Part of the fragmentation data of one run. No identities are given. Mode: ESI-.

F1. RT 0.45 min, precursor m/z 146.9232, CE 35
High [above 25% of base peak]: 61.9880. Low [below 5%]: 102.9318,102.9486.

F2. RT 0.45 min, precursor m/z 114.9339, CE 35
High [above 25% of base peak]: 97.9310,114.9337. Mid [5-25%]: 60.1161,62.6270,64.4556,70.3775,75.3427,82.7813,94.0305.

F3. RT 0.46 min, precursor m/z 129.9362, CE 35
High [above 25% of base peak]: 61.9880. Mid [5-25%]: 88.0402. Low [below 5%]: 57.5409,71.4287,73.5450,120.8489.

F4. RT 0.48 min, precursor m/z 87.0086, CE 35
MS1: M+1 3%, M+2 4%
High [above 25% of base peak]: 52.5841,87.0085. Mid [5-25%]: 60.8265,64.3552.

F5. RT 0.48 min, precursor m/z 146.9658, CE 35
High [above 25% of base peak]: 61.9881. Mid [5-25%]: 102.9318. Low [below 5%]: 65.9040,102.9599.

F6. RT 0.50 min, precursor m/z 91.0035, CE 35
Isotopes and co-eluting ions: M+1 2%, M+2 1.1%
High [above 25% of base peak]: 52.2711,61.8800,67.4070,72.9928,78.0189,87.2185,87.2277.

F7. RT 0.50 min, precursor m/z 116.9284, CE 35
High [above 25% of base peak]: 99.9255,116.9282. Mid [5-25%]: 73.0292.

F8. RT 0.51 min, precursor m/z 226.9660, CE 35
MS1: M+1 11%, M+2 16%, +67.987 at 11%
High [above 25% of base peak]: 102.9884,130.9833,158.9782. Mid [5-25%]: 70.9986,86.9935. Low [below 5%]: 93.9088,114.9883,152.9173,180.9122.

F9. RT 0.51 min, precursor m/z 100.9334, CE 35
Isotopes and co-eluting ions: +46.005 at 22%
High [above 25% of base peak]: 52.9642,64.0188,100.9333.

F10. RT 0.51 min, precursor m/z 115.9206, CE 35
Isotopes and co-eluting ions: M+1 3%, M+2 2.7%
High [above 25% of base peak]: 99.9255,115.9204. Mid [5-25%]: 52.0647,52.9970,66.0610,74.0244,97.9311.

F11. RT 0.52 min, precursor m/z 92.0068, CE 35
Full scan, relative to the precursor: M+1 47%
High [above 25% of base peak]: 53.0114,55.7561,55.7992,65.4564,66.5692.

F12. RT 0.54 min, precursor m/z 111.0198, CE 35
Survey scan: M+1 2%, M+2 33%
High [above 25% of base peak]: 55.5738,60.6488,64.2412,83.4152,95.5562,103.8479,111.0198.

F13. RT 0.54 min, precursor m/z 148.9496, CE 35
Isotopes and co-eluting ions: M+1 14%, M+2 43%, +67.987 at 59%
High [above 25% of base peak]: 81.9554,92.0262,120.9548,121.0292.

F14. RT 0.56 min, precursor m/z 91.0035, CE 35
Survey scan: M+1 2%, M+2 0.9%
High [above 25% of base peak]: 50.9025,65.2839.

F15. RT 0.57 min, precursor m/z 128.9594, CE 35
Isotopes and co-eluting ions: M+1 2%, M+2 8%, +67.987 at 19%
High [above 25% of base peak]: 57.6036,63.1746,70.4537,75.9398,83.0355,85.0292,96.6820,98.2128.

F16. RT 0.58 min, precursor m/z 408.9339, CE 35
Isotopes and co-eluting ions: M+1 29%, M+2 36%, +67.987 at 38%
High [above 25% of base peak]: 75.0086,82.9431,89.0242,112.9853,126.8474,131.0823,145.1262,148.0950,157.0122,158.9785,173.0066,173.1041,231.9325,241.0919.

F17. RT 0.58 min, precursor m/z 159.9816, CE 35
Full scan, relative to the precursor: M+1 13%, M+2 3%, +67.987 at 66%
High [above 25% of base peak]: 102.9884,103.9890,130.9832,131.9839. Mid [5-25%]: 52.9935,87.9944,149.9753,149.9831,149.9928,150.0008,150.0091.

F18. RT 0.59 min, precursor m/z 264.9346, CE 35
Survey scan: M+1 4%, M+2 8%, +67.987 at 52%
High [above 25% of base peak]: 112.9853. Low [below 5%]: 173.5368.

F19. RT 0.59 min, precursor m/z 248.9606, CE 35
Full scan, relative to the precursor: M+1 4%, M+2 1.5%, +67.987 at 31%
High [above 25% of base peak]: 112.9853. Low [below 5%]: 84.9904,96.9597.

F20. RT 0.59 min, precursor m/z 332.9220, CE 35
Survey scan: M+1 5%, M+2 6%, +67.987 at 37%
High [above 25% of base peak]: 112.9853. Low [below 5%]: 173.5384,180.9727.

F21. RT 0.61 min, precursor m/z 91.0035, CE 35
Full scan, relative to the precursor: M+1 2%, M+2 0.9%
High [above 25% of base peak]: 56.8950,60.0288,84.0669.

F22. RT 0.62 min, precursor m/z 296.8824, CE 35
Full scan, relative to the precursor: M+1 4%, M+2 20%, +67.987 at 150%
High [above 25% of base peak]: 128.9592. Mid [5-25%]: 112.9854,145.0615. Low [below 5%]: 78.9588,109.0401,127.0510,145.0980,154.0620.

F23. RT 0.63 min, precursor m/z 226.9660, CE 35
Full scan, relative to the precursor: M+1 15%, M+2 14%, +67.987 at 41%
High [above 25% of base peak]: 75.0085,130.9833. Mid [5-25%]: 54.9399,74.8790,78.9588,96.9677,102.9883,119.9600,149.8547,158.9783,181.0599,215.7742.

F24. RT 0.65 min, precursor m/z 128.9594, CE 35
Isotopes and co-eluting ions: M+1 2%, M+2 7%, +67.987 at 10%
High [above 25% of base peak]: 51.7438,52.7492,73.4756,85.0294,93.6777,107.2614,113.3617.

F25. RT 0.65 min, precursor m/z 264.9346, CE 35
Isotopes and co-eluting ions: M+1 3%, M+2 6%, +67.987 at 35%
High [above 25% of base peak]: 112.9853,124.0071. Mid [5-25%]: 79.9570. Low [below 5%]: 78.9587,96.9693,118.0506,145.0617.

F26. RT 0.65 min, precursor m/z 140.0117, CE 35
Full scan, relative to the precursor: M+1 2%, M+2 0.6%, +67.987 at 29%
High [above 25% of base peak]: 78.9588. Low [below 5%]: 140.0115.

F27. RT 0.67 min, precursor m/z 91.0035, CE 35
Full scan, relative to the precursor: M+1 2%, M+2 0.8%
High [above 25% of base peak]: 54.3151,56.1118,61.6832,62.4252,77.7858,86.0162,87.1520,87.4485,89.2228.

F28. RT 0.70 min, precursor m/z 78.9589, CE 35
High [above 25% of base peak]: 78.9587. Low [below 5%]: 55.1378,55.2095,57.2952,62.9639,65.5605,73.8355,73.8525.

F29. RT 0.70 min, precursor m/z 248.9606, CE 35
High [above 25% of base peak]: 124.0071. Mid [5-25%]: 79.9570,175.0202,203.0151. Low [below 5%]: 71.0135,85.0099,105.0167,115.0204,131.0133,145.0617,157.0096,174.0237,221.0257,231.0487.

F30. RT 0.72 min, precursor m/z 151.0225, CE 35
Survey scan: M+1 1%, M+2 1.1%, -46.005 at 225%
High [above 25% of base peak]: 105.0169. Low [below 5%]: 87.0063,89.0241,104.0206,131.0132.

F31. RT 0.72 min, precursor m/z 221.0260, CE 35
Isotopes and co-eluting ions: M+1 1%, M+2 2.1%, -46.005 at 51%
High [above 25% of base peak]: 175.0202. Mid [5-25%]: 124.0070. Low [below 5%]: 75.0084,78.9587,79.9571,101.0048,115.0205,122.9656,131.0131,174.0237,193.0306,202.9320,203.0148,203.0363.

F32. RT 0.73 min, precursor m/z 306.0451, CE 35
High [above 25% of base peak]: 124.0070,130.0169,131.0132,174.0239,175.0202,288.0342. Mid [5-25%]: 78.9587,115.0206,126.0029,175.0417,218.0303,244.0273,262.0378,306.0448.

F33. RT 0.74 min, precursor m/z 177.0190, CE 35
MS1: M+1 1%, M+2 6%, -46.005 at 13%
High [above 25% of base peak]: 78.9587,131.0131. Mid [5-25%]: 58.9944,101.0048,158.9252. Low [below 5%]: 59.9961,72.0877,91.0748,98.0173,108.1373,130.0170,133.0301.

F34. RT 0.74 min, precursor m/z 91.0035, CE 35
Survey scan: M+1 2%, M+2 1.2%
High [above 25% of base peak]: 65.2514,65.2729,72.9928,75.5202,89.0892.

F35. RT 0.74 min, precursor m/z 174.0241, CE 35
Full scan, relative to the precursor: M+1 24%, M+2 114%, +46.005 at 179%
High [above 25% of base peak]: 131.0823. Mid [5-25%]: 100.0085. Low [below 5%]: 52.9509,71.0135,75.0084,78.9589,82.8782,88.0401,114.0193,114.0240,116.0395,170.0774.

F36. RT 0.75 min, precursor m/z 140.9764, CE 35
High [above 25% of base peak]: 78.9587. Mid [5-25%]: 96.9693,122.9657. Low [below 5%]: 140.9762.

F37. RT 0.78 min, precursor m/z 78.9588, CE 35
High [above 25% of base peak]: 78.9587. Low [below 5%]: 50.9442,62.9638,70.8958.

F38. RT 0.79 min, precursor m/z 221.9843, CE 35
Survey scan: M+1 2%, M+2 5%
High [above 25% of base peak]: 124.0070. Mid [5-25%]: 79.9570. Low [below 5%]: 78.9588,96.9598.

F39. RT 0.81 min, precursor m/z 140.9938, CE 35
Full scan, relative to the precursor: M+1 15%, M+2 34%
High [above 25% of base peak]: 78.9587. Mid [5-25%]: 96.9693,122.9657.

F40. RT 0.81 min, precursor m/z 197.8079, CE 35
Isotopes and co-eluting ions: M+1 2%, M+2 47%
High [above 25% of base peak]: 160.8419,162.8388,197.8077. Low [below 5%]: 78.9587.

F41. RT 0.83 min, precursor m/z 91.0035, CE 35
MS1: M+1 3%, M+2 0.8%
High [above 25% of base peak]: 65.3309,70.3616,74.1836,75.2651.

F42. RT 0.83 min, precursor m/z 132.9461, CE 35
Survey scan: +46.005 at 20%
High [above 25% of base peak]: 78.9588,96.9693. Low [below 5%]: 88.0401.

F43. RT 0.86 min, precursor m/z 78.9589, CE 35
High [above 25% of base peak]: 78.9587. Low [below 5%]: 62.9638.

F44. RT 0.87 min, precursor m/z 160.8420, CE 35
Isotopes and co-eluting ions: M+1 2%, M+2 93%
High [above 25% of base peak]: 61.9880,116.9282,160.8417. Mid [5-25%]: 78.9587,87.0083,99.9253,115.0204,142.9244. Low [below 5%]: 59.0136,59.9472,69.0551,85.0292,101.0607,122.0435.

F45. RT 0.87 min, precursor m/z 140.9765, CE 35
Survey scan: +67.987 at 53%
High [above 25% of base peak]: 78.9587. Mid [5-25%]: 96.9693,122.9657. Low [below 5%]: 105.0190,140.9763.

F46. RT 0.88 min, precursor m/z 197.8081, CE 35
High [above 25% of base peak]: 78.9587,160.8417,162.8388,197.8077. Low [below 5%]: 80.9629,96.9693,98.9556,98.9735,116.9280,167.0112.

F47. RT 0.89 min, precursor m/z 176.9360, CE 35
High [above 25% of base peak]: 78.9587. Mid [5-25%]: 158.9250. Low [below 5%]: 78.9186,176.9357.

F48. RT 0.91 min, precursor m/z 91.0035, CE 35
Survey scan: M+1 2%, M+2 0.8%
High [above 25% of base peak]: 50.5113,55.5106,82.4498.

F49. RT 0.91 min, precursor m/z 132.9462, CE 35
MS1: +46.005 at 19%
High [above 25% of base peak]: 78.9588,96.9693.

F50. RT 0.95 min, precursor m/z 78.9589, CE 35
High [above 25% of base peak]: 78.9587. Mid [5-25%]: 62.9638.

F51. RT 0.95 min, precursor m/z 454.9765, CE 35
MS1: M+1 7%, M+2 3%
High [above 25% of base peak]: 96.9693,259.0222. Mid [5-25%]: 78.9587,138.9798. Low [below 5%]: 101.0240,168.9904,199.0011,241.0115,356.9990.

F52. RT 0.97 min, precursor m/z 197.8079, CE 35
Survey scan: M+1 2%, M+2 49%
High [above 25% of base peak]: 78.9587,160.8417,162.8387,197.8076. Low [below 5%]: 80.9629,96.9692,98.9555,98.9736,116.9280,167.0114.

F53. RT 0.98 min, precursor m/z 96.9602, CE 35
High [above 25% of base peak]: 78.9588. Low [below 5%]: 79.9570,96.9598.

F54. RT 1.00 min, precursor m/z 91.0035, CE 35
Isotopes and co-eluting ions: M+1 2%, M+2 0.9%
High [above 25% of base peak]: 54.1171,59.7020,67.0051,78.1204,84.2368.

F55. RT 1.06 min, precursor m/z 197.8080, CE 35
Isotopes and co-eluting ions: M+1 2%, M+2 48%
High [above 25% of base peak]: 160.8418,162.8388,197.8077. Mid [5-25%]: 78.9587.

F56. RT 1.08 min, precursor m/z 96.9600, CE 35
High [above 25% of base peak]: 78.9588. Low [below 5%]: 79.9570,96.9598.

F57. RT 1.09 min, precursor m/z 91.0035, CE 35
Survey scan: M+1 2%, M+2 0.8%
High [above 25% of base peak]: 52.9104,68.0727.

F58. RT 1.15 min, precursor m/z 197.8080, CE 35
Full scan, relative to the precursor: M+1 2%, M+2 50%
High [above 25% of base peak]: 160.8417,162.8388,197.8077. Mid [5-25%]: 78.9587. Low [below 5%]: 96.9693,167.0111.

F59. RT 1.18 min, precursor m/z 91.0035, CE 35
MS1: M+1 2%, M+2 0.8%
High [above 25% of base peak]: 60.2541,68.3833,70.7213,79.1531,83.0798,83.2165.

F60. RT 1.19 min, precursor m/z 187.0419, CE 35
High [above 25% of base peak]: 78.9587,96.9693. Mid [5-25%]: 108.0200,115.0205,151.0258,187.0415. Low [below 5%]: 89.0242.

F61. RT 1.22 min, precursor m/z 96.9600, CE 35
High [above 25% of base peak]: 78.9587. Mid [5-25%]: 96.9598. Low [below 5%]: 79.9570.

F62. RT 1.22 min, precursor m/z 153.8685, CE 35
High [above 25% of base peak]: 78.9587,153.8681. Mid [5-25%]: 61.8954,82.0296,105.0208,137.0510.

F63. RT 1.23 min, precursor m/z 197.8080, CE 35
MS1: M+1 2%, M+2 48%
High [above 25% of base peak]: 160.8418,162.8388,197.8077. Mid [5-25%]: 78.9587.

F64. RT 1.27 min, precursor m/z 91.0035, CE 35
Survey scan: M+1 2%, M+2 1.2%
High [above 25% of base peak]: 52.3307,52.4740,55.8011,56.5755,58.8273,60.2161,61.6465,73.7817.

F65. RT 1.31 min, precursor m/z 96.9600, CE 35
High [above 25% of base peak]: 78.9587. Mid [5-25%]: 96.9598. Low [below 5%]: 79.9570.

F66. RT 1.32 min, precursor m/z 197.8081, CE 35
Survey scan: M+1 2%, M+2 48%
High [above 25% of base peak]: 160.8418,162.8388,197.8077. Mid [5-25%]: 78.9587.

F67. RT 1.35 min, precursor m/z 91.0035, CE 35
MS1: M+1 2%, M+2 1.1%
High [above 25% of base peak]: 59.0174,61.0759,72.9104,86.9418.

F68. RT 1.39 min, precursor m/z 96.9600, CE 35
High [above 25% of base peak]: 78.9587. Mid [5-25%]: 96.9598. Low [below 5%]: 79.9570.

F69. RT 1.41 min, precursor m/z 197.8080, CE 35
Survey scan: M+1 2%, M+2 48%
High [above 25% of base peak]: 160.8418,162.8388,197.8077. Mid [5-25%]: 78.9587.

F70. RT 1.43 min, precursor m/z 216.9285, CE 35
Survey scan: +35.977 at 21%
High [above 25% of base peak]: 78.9587,96.9598,96.9693. Mid [5-25%]: 154.8979,170.8930. Low [below 5%]: 50.9809,64.0069,77.1015,80.9743,100.0417,127.8700,185.9374,198.9176.

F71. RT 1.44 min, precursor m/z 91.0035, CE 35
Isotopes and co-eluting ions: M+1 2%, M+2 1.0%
High [above 25% of base peak]: 72.9929,77.9960,81.0632.

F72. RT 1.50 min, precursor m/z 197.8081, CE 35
High [above 25% of base peak]: 160.8417,162.8388,197.8076. Mid [5-25%]: 78.9587.

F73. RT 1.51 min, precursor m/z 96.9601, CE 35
High [above 25% of base peak]: 78.9587. Mid [5-25%]: 96.9598. Low [below 5%]: 79.9570.

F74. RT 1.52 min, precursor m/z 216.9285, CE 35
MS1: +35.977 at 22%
High [above 25% of base peak]: 78.9587,96.9597,96.9693. Mid [5-25%]: 127.8701,154.8979,170.8930. Low [below 5%]: 80.9745,129.8671,157.0777,161.9041,198.9186.

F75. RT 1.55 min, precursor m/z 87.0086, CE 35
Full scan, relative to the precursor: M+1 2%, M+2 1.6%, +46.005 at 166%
High [above 25% of base peak]: 56.6574,60.0767,62.0641,65.2950,68.3904,87.0085.

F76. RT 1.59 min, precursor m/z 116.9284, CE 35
High [above 25% of base peak]: 99.9255,116.9282. Mid [5-25%]: 73.0292,80.9743. Low [below 5%]: 71.0500,78.9588.

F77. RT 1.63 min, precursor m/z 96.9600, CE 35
High [above 25% of base peak]: 78.9587,96.9598. Mid [5-25%]: 79.9570.

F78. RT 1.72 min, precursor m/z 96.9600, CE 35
High [above 25% of base peak]: 78.9587,79.9570,96.9598.

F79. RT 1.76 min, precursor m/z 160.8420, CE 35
High [above 25% of base peak]: 59.0135,61.9882,74.0244,92.9277,99.9258,115.0204,116.9283,160.8419. Mid [5-25%]: 60.0727,61.0102,73.0291,76.9056,123.1135,142.9247.

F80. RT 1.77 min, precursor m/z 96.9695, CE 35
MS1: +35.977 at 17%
High [above 25% of base peak]: 78.9587,79.9570.

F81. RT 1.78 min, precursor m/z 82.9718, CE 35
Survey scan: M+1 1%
High [above 25% of base peak]: 67.1722,73.2189.

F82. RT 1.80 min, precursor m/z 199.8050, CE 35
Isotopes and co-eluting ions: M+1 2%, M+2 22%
High [above 25% of base peak]: 162.8387,164.8358,199.8046. Mid [5-25%]: 62.9638,80.9744. Low [below 5%]: 78.9587,96.9693.

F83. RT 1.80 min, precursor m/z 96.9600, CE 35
High [above 25% of base peak]: 78.9587,79.9570,96.9598.

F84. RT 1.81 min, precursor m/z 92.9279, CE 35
High [above 25% of base peak]: 92.9277. Mid [5-25%]: 51.6580,56.8248,68.2016,75.9308.

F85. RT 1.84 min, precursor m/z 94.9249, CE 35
High [above 25% of base peak]: 94.9247. Mid [5-25%]: 67.0299,77.0376.

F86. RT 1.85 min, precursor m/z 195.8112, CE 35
High [above 25% of base peak]: 160.8418,195.8107. Low [below 5%]: 128.0350,158.8464.

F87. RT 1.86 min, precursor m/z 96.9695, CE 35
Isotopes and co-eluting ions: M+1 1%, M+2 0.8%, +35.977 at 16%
High [above 25% of base peak]: 78.9588,79.9571.

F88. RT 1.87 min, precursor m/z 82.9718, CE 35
High [above 25% of base peak]: 65.5817,74.2546,80.1053.

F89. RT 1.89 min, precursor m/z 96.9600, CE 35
High [above 25% of base peak]: 78.9587,79.9570,96.9598.

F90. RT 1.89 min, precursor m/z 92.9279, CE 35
High [above 25% of base peak]: 92.9277. Mid [5-25%]: 58.9016,60.9899,63.0817,70.9708.

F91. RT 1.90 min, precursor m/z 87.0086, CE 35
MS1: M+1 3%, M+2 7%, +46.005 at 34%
High [above 25% of base peak]: 55.0369,65.0203,65.9670,66.9977,87.0084.

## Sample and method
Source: Homo sapiens
MS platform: Thermo Fusion Tribrid Orbitrap
Preparation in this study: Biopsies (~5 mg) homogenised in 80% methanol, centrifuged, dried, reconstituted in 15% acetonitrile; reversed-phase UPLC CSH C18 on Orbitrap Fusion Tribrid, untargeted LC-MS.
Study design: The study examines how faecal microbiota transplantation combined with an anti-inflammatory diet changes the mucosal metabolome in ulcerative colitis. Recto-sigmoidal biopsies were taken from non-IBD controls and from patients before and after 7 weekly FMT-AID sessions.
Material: colon biopsy
Clinical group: ulcerative colitis
Treatment: after FMT-AID
Sample: sample source: Biopsy
Study: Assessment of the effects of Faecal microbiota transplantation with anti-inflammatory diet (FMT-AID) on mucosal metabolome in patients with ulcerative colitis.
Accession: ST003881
